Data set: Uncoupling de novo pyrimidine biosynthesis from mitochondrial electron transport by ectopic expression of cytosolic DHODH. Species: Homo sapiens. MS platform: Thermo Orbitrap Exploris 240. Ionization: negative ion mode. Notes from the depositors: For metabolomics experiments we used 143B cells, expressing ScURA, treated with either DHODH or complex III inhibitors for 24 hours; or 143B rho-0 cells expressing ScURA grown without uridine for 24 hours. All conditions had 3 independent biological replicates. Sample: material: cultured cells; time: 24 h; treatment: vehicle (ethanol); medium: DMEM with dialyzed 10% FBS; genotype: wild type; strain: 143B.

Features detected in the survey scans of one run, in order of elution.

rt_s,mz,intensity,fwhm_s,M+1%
202,122.968,1.6e5,14,-
203,94.981,7.7e5,93,-
203,68.996,1.5e5,9,-
205,91.029,1.7e5,12,-
206,178.903,2.1e5,16,-
206,168.050,2.0e5,8,-
207,226.863,5.1e5,42,-
207,190.010,3.7e5,9,-
209,311.169,2.1e5,31,-
209,199.134,1.9e5,7,-
210,317.079,2.3e5,18,-
210,115.076,2.2e5,8,-
211,204.064,2.9e5,15,-
211,205.160,2.2e5,23,-
211,227.960,1.5e5,8,-
212,60.986,5.8e5,8,-
212,100.986,1.9e5,15,-
213,135.066,2.0e5,21,-
214,94.981,6.2e5,7,-
214,315.096,4.2e5,12,-
214,372.104,1.5e5,4,-
215,115.004,2.3e5,20,-
215,170.997,2.0e5,22,-
215,206.047,1.7e5,13,-
216,351.132,3.2e5,8,-
216,337.078,2.6e5,8,-
216,235.072,2.5e5,18,-
216,306.058,2.4e5,14,-
217,217.083,5.6e5,7,-
217,143.071,2.0e5,62,-
217,162.982,1.9e5,21,-
217,281.099,1.4e5,8,-
218,147.045,8.0e5,16,-
218,165.041,2.5e5,6,-
219,165.075,1.8e6,16,-
219,61.001,5.7e5,6,-
219,355.187,2.1e5,12,-
219,89.043,2.0e5,28,-
219,213.150,1.5e5,7,-
220,91.040,3.0e5,24,-
220,131.071,1.6e5,9,-
222,234.995,1.8e5,7,-
222,299.026,1.6e5,11,-
222,102.056,1.4e5,10,-
223,364.037,2.3e5,8,-
223,143.108,1.5e5,9,-
224,68.996,2.2e5,20,-
225,237.134,1.7e5,11,-
226,273.076,8.7e5,15,-
226,269.249,2.2e5,17,-
226,198.904,1.7e5,9,-
227,115.076,1.8e5,13,-
228,182.964,6.9e5,260,-
228,443.031,1.7e5,6,-
229,63.993,2.2e5,22,-
229,358.053,2.1e5,8,-
230,217.083,1.5e6,42,11
230,280.079,2.0e5,10,-
230,311.169,1.9e5,32,-
231,297.990,1.9e5,14,-
231,234.995,1.7e5,9,-
232,293.176,1.8e5,9,-
232,60.986,5.6e5,11,-
232,157.087,1.8e5,40,-
233,227.961,7.2e5,6,-
234,285.271,1.6e5,8,-
235,213.013,9.1e5,29,-
235,101.024,3.6e5,25,-
235,364.037,2.5e5,7,-
235,115.004,1.9e5,12,-
235,71.014,1.9e5,44,-
236,185.155,2.1e5,14,-
236,131.071,1.4e5,18,-
236,121.029,1.4e5,9,-
236,166.994,1.1e5,7,-
237,185.118,2.1e5,81,-
238,60.986,6.7e5,6,-
242,325.184,3.1e5,24,-
243,269.249,1.8e5,8,-
243,143.108,1.7e5,22,-
243,281.160,1.0e5,7,-
244,208.028,8.4e5,7,-
244,130.040,2.1e5,22,-
246,227.961,6.2e5,4,-
246,199.134,1.4e5,10,-
246,279.060,1.7e6,34,-
246,76.970,1.8e5,9,-
247,60.987,6.9e5,7,-
248,61.000,5.8e5,7,-
248,60.986,5.3e5,7,-
248,167.058,1.6e5,11,-
249,238.128,4.0e5,15,-
250,281.249,2.5e5,23,-
251,208.029,1.1e6,33,-
251,490.147,3.7e5,22,-
251,129.019,1.8e5,12,-
251,452.066,1.5e5,7,-
252,339.122,8.7e5,36,31
252,187.072,3.7e5,50,-
252,280.063,2.9e5,28,-
